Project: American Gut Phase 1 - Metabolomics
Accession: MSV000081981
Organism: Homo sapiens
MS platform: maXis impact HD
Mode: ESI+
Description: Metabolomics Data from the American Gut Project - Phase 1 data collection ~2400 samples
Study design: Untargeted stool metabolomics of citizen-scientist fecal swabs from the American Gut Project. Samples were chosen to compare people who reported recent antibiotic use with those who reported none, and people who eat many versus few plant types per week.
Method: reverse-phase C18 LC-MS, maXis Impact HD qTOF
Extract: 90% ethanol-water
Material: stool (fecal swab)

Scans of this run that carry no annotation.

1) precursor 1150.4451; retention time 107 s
204.0860 100
392.1501 39
205.0892 20
186.0747 19
350.1465 17
189.0719 15
138.0553 14
595.2318 13
742.2900 10
737.0104 9
393.1577 9
743.2669 8
814.0974 8
545.5090 7

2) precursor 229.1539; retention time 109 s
116.0699 100
229.1517 62
186.9517 20
86.0911 12
117.0750 12
211.1134 9
164.9520 8
153.9557 7
158.9335 7
163.9361 7
211.0149 7
145.9366 7
150.0893 7
216.1770 7

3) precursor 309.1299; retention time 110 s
309.1282 100
221.1263 14
227.1350 10
209.0991 9
307.1691 9
212.0224 9
255.0590 8
135.0439 7
131.0707 7
146.0638 7
226.8708 7
119.0154 7
148.1209 7
230.1113 7

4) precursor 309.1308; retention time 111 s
309.1321 100
222.0029 12
107.0695 9
116.0765 8
232.0830 8
119.0162 7
285.0211 7
293.1108 7
163.0504 7
307.1259 7
98.0968 6
236.1351 6
205.0736 6
251.1424 6

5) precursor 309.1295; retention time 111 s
309.1297 100
264.1231 10
93.9353 8
277.8791 8
307.1569 8
291.2136 8
178.0317 7
86.0921 7
163.0604 6
209.1558 6
222.0104 6
172.0069 6
218.0833 6
219.1123 6

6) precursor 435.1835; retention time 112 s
435.1827 100
187.0030 15
155.0662 11
379.0243 10
313.2041 10
387.1179 9
276.0434 9
394.4751 9
416.2042 9
194.1022 9
183.0252 8
239.0257 8
315.1516 8
214.1625 8

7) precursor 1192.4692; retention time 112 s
204.0854 100
392.1539 83
171.0655 44
189.0737 22
186.0744 19
613.2456 17
784.3180 15
126.0555 14
205.0918 14
393.1554 13
783.3047 12
432.1430 11
203.8832 9
305.0566 9

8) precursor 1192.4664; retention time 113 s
204.0863 100
392.1551 58
189.0746 43
171.0660 37
783.3005 22
613.2430 20
186.0752 16
393.1621 13
580.2207 11
784.3001 9
581.2166 8
595.2397 8
223.1035 8
404.0491 8

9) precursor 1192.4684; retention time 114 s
204.0865 100
392.1546 52
171.0620 27
393.1575 16
189.0748 15
783.3041 15
126.0570 12
168.0627 12
784.3102 10
205.0907 8
186.0743 7
580.2315 5
802.3194 5
187.0766 5

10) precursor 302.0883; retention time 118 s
283.0724 100
255.0736 31
284.0733 29
300.1510 22
227.1792 19
240.0520 18
302.0901 17
215.1388 14
226.0738 13
227.0803 13
141.0532 13
143.0835 13
173.0780 13
130.0616 12

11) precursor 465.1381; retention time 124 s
465.1343 100
183.0364 11
228.0852 10
294.0093 10
424.1591 10
373.1269 9
127.0724 9
245.0768 9
346.1009 9
457.7103 9
428.1859 9
273.0721 8
416.1468 8
136.0543 8

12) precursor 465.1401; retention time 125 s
465.1356 100
355.2147 9
269.1663 7
195.0630 6
417.1120 6
223.0814 6
243.1594 6
148.0414 5
237.0647 5
324.1958 5
216.9536 5
255.0994 5
314.0420 5
124.0388 5

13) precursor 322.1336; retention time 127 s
320.1396 100
322.1335 21
262.1323 6
233.0645 4
320.0843 3
217.1023 3

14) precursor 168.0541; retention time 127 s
168.0539 100
139.0531 16
126.0419 6
146.0419 4
112.0151 4
125.9861 3
123.0308 3
160.9943 3
102.9693 3
138.8955 2
154.0597 2
163.0331 2
116.9663 2
127.0435 2

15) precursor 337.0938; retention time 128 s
335.1056 100
337.0970 37
233.0708 21
251.0819 17
203.0596 16
263.0556 16
248.0343 13
249.0414 12
205.0103 12
293.0653 11
189.0475 10
319.1913 10
204.0048 8
277.0913 8

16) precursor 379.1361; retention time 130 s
379.1345 100
216.0871 90
286.0916 65
246.0990 34
217.0963 30
204.0841 25
361.1380 24
202.0751 21
355.1931 21
335.1058 21
207.0542 18
240.0865 17
377.1575 16
227.2017 15

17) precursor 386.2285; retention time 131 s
386.2279 100
340.2250 15
156.0746 13
110.0668 9
135.1166 6
272.1685 5
270.1451 5
324.2239 5
343.3421 5
235.0421 5
384.1744 5
384.2227 5
201.0576 4
237.0750 4

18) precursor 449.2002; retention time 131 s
449.1945 100
241.1353 14
447.1728 14
276.0600 13
205.1004 13
381.1287 11
187.0863 10
251.1058 8
301.1447 8
324.0468 8
384.1222 8
339.1568 7
235.0495 7
321.1046 7

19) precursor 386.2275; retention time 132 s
386.2294 100
110.0689 10
384.1703 6
340.2180 6
283.0935 6
156.0772 5
324.0446 4
384.2576 4
371.2419 3
288.0232 3
322.1227 3
306.1021 3
369.1521 3
370.1968 3

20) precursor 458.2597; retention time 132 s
458.2576 100
456.1922 15
456.2281 11
439.1755 9
440.2395 9
138.0907 9
423.1220 9
114.0534 8
404.7195 8
118.9986 8
362.0746 8
251.1027 7
260.0923 7
456.1613 7

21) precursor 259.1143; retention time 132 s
259.1125 100
236.1405 14
235.1368 13
223.0986 11
240.1398 9
201.0458 9
156.1394 8
178.0333 8
186.0916 8
146.0574 7
167.0470 7
132.0202 7
216.1118 7
217.0479 6

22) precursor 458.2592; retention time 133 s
458.2581 100
297.1415 23
329.1188 17
95.0499 14
369.1000 14
411.1482 13
99.0427 11
425.1668 11
439.1691 11
310.1346 11
277.0646 10
355.3102 10
297.1100 10
444.2372 10

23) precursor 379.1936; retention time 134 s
379.1932 100
377.1383 15
377.1809 12
361.1468 8
318.1222 8
372.1839 7
313.1230 6
197.1042 6
314.0841 5
209.1376 5
377.2425 5
166.0342 5
228.1163 5
279.1222 5

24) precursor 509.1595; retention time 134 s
509.1634 100
239.0819 9
349.1784 9
193.0516 8
507.2243 7
493.1882 7
195.0508 6
157.0819 6
368.1391 6
225.0798 6
320.9440 6
433.0710 6
158.0936 6
452.0978 5

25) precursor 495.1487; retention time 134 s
495.1453 100
493.2186 13
375.1990 10
269.1285 7
492.2079 6
180.1233 4
476.1350 4
436.1675 4
217.1057 4
353.1050 4
450.2337 4
455.1782 4
283.0507 4
181.0862 3

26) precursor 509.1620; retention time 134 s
509.1656 100
507.1205 8
327.1965 8
239.0840 7
362.1906 7
83.0389 6
350.2126 6
287.0012 5
285.1327 5
341.1899 5
369.0938 5
152.9768 5
185.0940 5
243.0650 5

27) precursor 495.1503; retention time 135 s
495.1487 100
493.2238 11
376.2055 9
375.1949 8
493.1783 7
142.9378 4
492.2091 3
461.3982 3
327.1340 3
431.1577 3
449.2322 3
83.1109 3
237.0969 3
242.0658 3

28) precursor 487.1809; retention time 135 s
393.2083 100
487.1817 64
423.2285 32
251.0831 21
409.1733 20
466.2226 20
277.1013 19
485.1638 18
189.0470 15
233.0714 14
365.1488 13
393.1592 13
84.0791 12
230.0829 11

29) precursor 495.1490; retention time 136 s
495.1497 100
493.2275 16
375.1996 12
479.2563 5
302.8605 3
493.1637 3
308.1496 3
195.0619 3
405.1052 2
141.0924 2
193.0701 2
404.2017 2
244.1303 2
301.1425 2

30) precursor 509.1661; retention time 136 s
509.1652 100
188.0898 9
278.1304 9
300.1670 9
506.7166 9
156.0728 8
167.0836 8
191.1127 8
507.1773 8
336.0873 7
179.0323 7
328.0825 7
380.1384 7
315.7386 7

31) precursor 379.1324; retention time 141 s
377.1412 100
379.1327 52
319.1352 14
233.0698 5
145.0208 4

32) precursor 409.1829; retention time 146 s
409.1823 100
407.1903 13
251.0762 1
205.0858 1
163.0752 1
207.0485 1
277.0948 1
333.1460 1
407.1226 1
328.1879 1
387.0957 1
149.1270 1
189.0778 1
275.1547 1

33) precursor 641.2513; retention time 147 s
371.2272 100
133.0848 25
89.0583 22
372.2313 15
156.0109 15
271.0314 15
177.1116 12
373.2347 4
272.0350 3
221.1375 3

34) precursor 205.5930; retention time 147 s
183.0781 100
161.0644 58
163.0271 25
189.0416 20
145.0163 20
139.0507 19
126.0440 12
148.0585 7
89.0602 6
181.0397 5
143.0035 5
196.0801 4
174.0684 3

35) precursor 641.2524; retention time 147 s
371.2275 100
133.0851 22
89.0588 18
372.2312 17
271.0316 14
156.0108 12
177.1118 10

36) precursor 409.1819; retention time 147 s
407.1889 100
409.1833 94
349.1799 7

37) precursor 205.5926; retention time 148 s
183.0781 100
161.0634 70
139.0521 25
189.0427 18
145.0162 17
163.0276 14
126.0438 6
184.0808 3

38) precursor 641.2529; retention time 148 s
371.2270 100
133.0851 23
372.2306 18
271.0316 14
89.0584 14
156.0111 11
177.1122 10

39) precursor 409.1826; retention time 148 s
407.1889 100
409.1869 14
349.1834 13

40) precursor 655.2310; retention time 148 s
385.2073 100
271.0312 30
156.0110 20
386.2115 15
103.0378 15
133.0860 10
89.0580 7
367.1966 5
177.1109 4
87.0438 4
272.0340 3

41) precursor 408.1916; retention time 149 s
408.1923 100
349.1842 62
350.1884 10

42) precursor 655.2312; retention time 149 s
385.2046 100
271.0327 26
156.0110 23
103.0364 23
386.2153 12
89.0586 10
147.0667 6
175.0972 5
249.0894 5
387.2133 5
191.0926 5
273.0282 4
339.2016 4
483.0689 4

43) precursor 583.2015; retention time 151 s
583.2026 100
463.2517 14
483.2587 5
567.2763 5
581.2580 4
263.1001 4
335.1211 4
581.2102 4
151.0325 4
313.1605 4
393.0556 3
153.0273 3
185.0293 3
395.1398 3

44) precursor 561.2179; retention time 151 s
481.2611 100
482.2725 15
394.1064 12
332.1329 11
201.9901 8
95.0504 8
275.0666 8
424.1384 8
260.1122 8
522.4066 8
208.9897 7
371.1294 7
455.1447 7
238.0857 7

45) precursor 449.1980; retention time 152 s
449.1996 100
387.1706 21
280.1385 11
187.0444 10
102.0425 10
174.0991 10
210.1129 10
447.1822 10
155.0733 9
325.1797 9
391.0117 9
81.0330 9
197.0869 9
267.1484 9

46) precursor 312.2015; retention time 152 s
312.2028 100
175.0938 29
133.0847 23
177.1125 20
221.1434 15
87.0408 15
81.0325 12
283.1726 12
184.0091 11
295.1791 11
213.1215 10
223.9966 10
302.1352 10
310.1930 9

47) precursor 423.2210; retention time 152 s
423.2197 100
421.1723 25
175.0410 5
321.1471 5
282.9257 4
421.1050 4
215.1472 4
231.1210 4
308.1252 4
371.1292 4
421.2532 4
156.1058 4
305.1437 4
343.1697 4

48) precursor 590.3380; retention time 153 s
590.3364 100
133.0898 12
87.0427 12
155.0693 10
572.2523 10
587.2205 10
375.2440 9
463.2242 9
588.2223 9
129.0706 8
209.0460 8
165.0793 8
268.0899 8
587.8094 8

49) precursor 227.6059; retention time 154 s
205.0916 100
161.0658 71
189.0447 42
183.0773 38
207.0527 35
139.0509 22
145.0157 16
163.0269 16
152.0610 9
174.0719 7
187.0279 6
206.0919 5
181.0379 5
205.0345 5

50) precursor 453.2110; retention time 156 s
451.2155 100
453.2133 13
393.2098 12

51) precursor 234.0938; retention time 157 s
234.0942 100
205.0910 13
183.0780 12
161.0649 11
147.0423 9
174.0703 9
160.0459 7
212.0802 7
207.0644 7
139.0452 6
146.0403 6
159.0515 5
155.0482 5
169.0290 5

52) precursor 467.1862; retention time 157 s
467.1871 100
465.1954 98
407.1841 24
349.1854 4
408.1929 3

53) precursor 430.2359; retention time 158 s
415.2538 100
133.0852 62
89.0583 50
103.0373 28
177.1109 25
416.2588 11
221.1356 10
191.0934 9
430.2325 9
327.2112 7
134.0871 6
175.0969 6
147.0633 6
90.0611 6

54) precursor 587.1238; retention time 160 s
305.0567 100
188.0701 41
210.0526 31
306.0604 12
307.0553 5

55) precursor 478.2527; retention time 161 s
459.2803 100
476.3067 59
133.0853 39
89.0584 33
460.2838 23
177.1119 21
249.1172 14
221.1380 7
461.2844 5
265.1650 4

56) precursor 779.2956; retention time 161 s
497.2274 100
779.2887 24
498.2331 23
277.0958 16
233.0707 14
207.0541 10
251.0798 10
189.0449 9
453.2020 9
303.1126 8
499.2326 6
321.1213 4
497.1577 4
409.1746 4

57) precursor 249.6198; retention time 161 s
227.1040 100
233.0689 68
207.0536 55
161.0648 53
189.0443 42
183.0787 41
205.0904 36
145.0169 29
163.0262 23
139.0506 20
196.0859 16
174.0710 15
181.0351 10
89.0588 8

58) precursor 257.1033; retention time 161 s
257.1035 100
138.0335 38
147.0380 25
160.0456 22
205.0154 21
182.0604 19
235.0876 19
160.9892 15
249.0417 15
204.0731 13
179.0011 13
161.0510 11
247.0453 9
226.0817 8

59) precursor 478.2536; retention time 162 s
459.2804 100
476.3065 54
89.0584 47
133.0854 46
460.2832 24
177.1117 23
249.1178 7
221.1382 6
461.2840 4
265.1651 4
415.2542 3

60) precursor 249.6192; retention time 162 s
227.1050 100
183.0764 45
205.0916 41
233.0698 40
161.0639 39
207.0520 36
189.0452 31
145.0174 21
163.0293 16
218.0992 15
89.0585 11
181.0378 9
196.0890 8
174.0748 5

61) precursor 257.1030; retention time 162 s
257.1044 100
147.0394 48
205.0901 33
160.0464 25
235.0892 21
138.0319 18
249.0424 17
205.0145 15
161.0642 12
146.0410 11
227.1031 11
233.0713 9
163.0293 9
159.0464 8

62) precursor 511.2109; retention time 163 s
511.2139 100
509.2181 35
451.2099 3
249.0418 3
508.7376 3
509.2885 3
235.0503 3
467.1905 3
194.7675 3
234.2191 2
425.1490 2
153.0613 2
379.9997 2
205.0075 2

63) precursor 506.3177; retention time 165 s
103.0379 100
451.2163 59
506.3192 54
89.0569 36
504.2674 35
87.0424 34
133.0864 34
175.0961 33
441.2363 29
393.2067 28
147.0625 22
383.2275 21
177.1129 20
251.1418 18

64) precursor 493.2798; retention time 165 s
493.2826 100
265.0850 19
251.0698 12
473.2621 11
229.2011 10
437.2356 8
103.0371 5
474.2661 5
146.0399 5
490.2892 5
120.0540 4
464.2515 4
177.1085 4
266.0858 4

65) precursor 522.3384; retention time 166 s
503.3065 100
520.3329 94
89.0584 52
133.0853 50
504.3094 22
177.1119 21
271.1299 10
221.1382 7
522.3362 5
505.3124 5
265.1640 4
134.0893 3
87.0427 3
459.2812 3

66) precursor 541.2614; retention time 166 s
541.2617 100
539.2696 7
271.1310 1
539.2170 1
233.0713 1
291.1387 1
206.1266 1
321.1184 1
149.0682 1
402.2261 1
339.0886 1

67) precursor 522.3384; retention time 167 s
503.3068 100
520.3333 92
133.0853 53
89.0585 52
504.3099 23
177.1120 23
271.1308 13
221.1379 7
522.3387 5
505.3125 5
265.1646 4
87.0425 4
134.0888 3
309.1900 3

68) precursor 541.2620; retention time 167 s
541.2624 100
539.2657 46
481.2646 4

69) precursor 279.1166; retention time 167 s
279.1183 100
147.0374 54
160.0466 38
204.0711 25
138.0313 23
120.0815 13
178.9987 12
160.9883 12
205.0148 11
235.0847 11
182.0606 10
250.0440 8
176.9813 8
249.0407 7

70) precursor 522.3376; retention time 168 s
503.3058 100
520.3329 97
89.0583 50
133.0852 50
177.1120 22
504.3092 22
221.1379 7
522.3366 5
505.3102 5
265.1639 5
271.1304 4
87.0426 4

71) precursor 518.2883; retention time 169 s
503.3059 100
133.0853 53
89.0580 47
177.1118 28
103.0373 17
504.3092 15
221.1378 8
87.0428 5
131.0692 4
147.0652 4
265.1636 4
518.2921 4
134.0889 3
235.1174 3

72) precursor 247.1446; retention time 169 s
247.1410 100
229.2019 53
112.1102 51
129.1388 49
119.0487 48
155.1196 39
200.1646 38
182.1535 28
210.1037 26
146.0334 25
120.0560 20
148.0399 16
225.0868 15
211.1281 13

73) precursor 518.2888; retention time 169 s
503.3063 100
133.0855 67
89.0584 60
177.1117 33
103.0379 28
504.3080 13
221.1385 11
191.0896 9
87.0420 6
518.2881 6
235.1147 6
459.2841 5
265.1659 4
415.2516 4

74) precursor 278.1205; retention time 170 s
278.1194 100
168.0523 23
159.0483 21
181.0637 15
161.0638 15
205.0962 9
183.0745 9
204.0723 9
234.0933 9
232.0483 8
114.9189 8
139.0577 8
251.0240 8
216.0518 8

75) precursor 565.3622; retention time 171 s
547.3328 100
133.0854 46
89.0584 46
565.3624 41
548.3357 27
177.1118 22
221.1381 8
549.3382 6
265.1653 5
87.0429 4
293.1446 4
309.1902 4
503.3049 3
134.0891 3

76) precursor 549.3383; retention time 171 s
547.3323 100
133.0851 94
89.0583 79
177.1117 51
221.1382 18
265.1643 10
87.0426 8
309.1905 7
134.0885 6
549.3375 6
178.1154 5
503.3055 5
353.2170 5
131.0695 5

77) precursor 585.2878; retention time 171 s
585.2885 100
583.2958 9
293.1523 1
529.1666 1
147.1176 1
182.0715 1
455.1576 1
481.2684 1

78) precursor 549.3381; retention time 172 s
547.3323 100
133.0851 88
89.0583 68
177.1116 56
221.1379 20
265.1642 12
309.1903 9
503.3062 7
549.3372 6
87.0426 6
134.0886 6
353.2168 6
131.0694 5
175.0962 5

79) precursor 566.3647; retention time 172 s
564.3591 100
547.3324 66
89.0582 41
133.0852 37
548.3359 17
177.1122 16
566.3649 6
221.1379 5
293.1423 4
549.3366 4
87.0424 4

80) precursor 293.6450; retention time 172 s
271.1311 100
233.0694 52
251.0805 42
189.0430 32
145.0167 29
277.0976 28
207.0542 27
183.0785 24
161.0652 24
196.0856 23
249.1183 21
227.1031 15
163.0280 13
218.0989 11

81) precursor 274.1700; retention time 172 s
89.0582 100
133.0846 56
124.0797 28
177.1126 23
102.0663 21
155.0991 16
80.0522 15
168.1084 7
137.0589 7
165.0028 6
134.0932 6
91.0530 6
164.1069 5
146.0962 4

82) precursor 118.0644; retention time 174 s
118.0642 100
97.0120 3
91.0532 2

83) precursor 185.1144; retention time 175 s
185.1148 100
176.1159 12
126.0147 10
166.0938 8
128.9383 8
160.9064 8
143.9613 5
161.9681 5
74.9491 5
118.9350 4

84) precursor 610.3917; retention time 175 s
608.3857 100
591.3592 43
133.0852 32
89.0585 31
592.3612 13
177.1123 11
610.3912 7
221.1380 3

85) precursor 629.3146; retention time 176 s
629.3148 100
627.3208 7
315.1552 1
127.0715 1
293.1490 1
136.0777 1
523.1514 1
299.1369 1
199.1246 1

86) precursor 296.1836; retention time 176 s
89.0582 100
133.0852 95
177.1127 30
124.0807 23
102.0665 22
155.0983 21
80.0529 18
146.0939 9
221.1371 8
87.0420 7
90.0617 5
111.0729 4
134.0885 4
168.1046 3

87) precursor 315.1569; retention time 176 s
315.1572 100
293.1436 12
189.0428 7
233.0699 6
277.0955 6
207.0542 6
251.0796 5
271.1281 4
145.0170 3
218.0986 2
183.0796 2
196.0863 2
161.0643 2
163.0280 2

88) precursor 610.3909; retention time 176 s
608.3854 100
591.3590 45
133.0852 34
89.0585 32
177.1118 13
592.3618 12
610.3907 6
221.1383 3

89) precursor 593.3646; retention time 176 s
591.3589 100
133.0852 74
89.0584 65
177.1119 43
221.1380 16
265.1651 10
309.1911 8
87.0425 7
593.3643 6
353.2162 5
131.0694 5
547.3313 4
134.0889 4
175.0956 4

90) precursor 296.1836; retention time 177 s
89.0585 100
133.0851 95
177.1121 36
102.0661 29
155.0988 23
80.0527 22
124.0796 21
146.0941 8
199.1263 7
134.0878 6
221.1380 6
87.0427 5
111.0712 5
90.0601 4

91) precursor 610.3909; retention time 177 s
608.3859 100
591.3593 44
89.0584 29
133.0854 28
177.1121 13
592.3621 12
610.3901 6
221.1382 3
